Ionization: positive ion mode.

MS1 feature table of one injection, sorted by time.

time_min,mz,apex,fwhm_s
53.90,999.291,1.0e4,28
53.90,223.565,8.7e3,17
53.90,666.552,8.3e3,9
53.90,363.674,5.9e3,25
53.93,828.657,1.3e4,11
53.93,842.674,1.1e4,25
53.93,496.117,9.8e3,53
53.93,1139.730,9.6e3,23
53.93,1028.513,9.2e3,18
53.93,377.049,9.0e3,14
53.93,271.188,8.9e3,25
53.93,1072.307,8.4e3,9
53.95,1221.347,1.1e4,12
53.95,630.192,8.4e3,22
53.95,363.187,6.8e3,11
53.98,309.997,3.0e4,30
53.98,188.019,2.4e4,14
53.98,541.280,1.5e4,12
53.98,1384.397,1.4e4,90
53.98,311.995,9.2e3,18
53.98,1220.783,8.6e3,9
54.01,1287.174,1.1e4,27
54.01,494.120,5.8e3,14
54.06,810.454,9.8e3,67
54.06,452.394,8.4e3,11
54.06,304.646,7.5e3,27
54.08,1119.652,1.2e4,89
54.08,609.314,8.2e3,33
54.08,235.161,7.7e3,55
54.11,540.946,2.4e4,20
54.11,561.861,1.6e4,256
54.11,117.589,1.2e4,13
54.11,1147.329,1.0e4,48
54.11,742.355,9.9e3,34
54.11,1118.776,5.7e3,23
54.13,1295.367,1.9e4,48
54.13,584.473,1.8e4,16
54.13,729.368,1.1e4,17
54.13,378.048,8.2e3,32
54.13,727.304,6.9e3,11
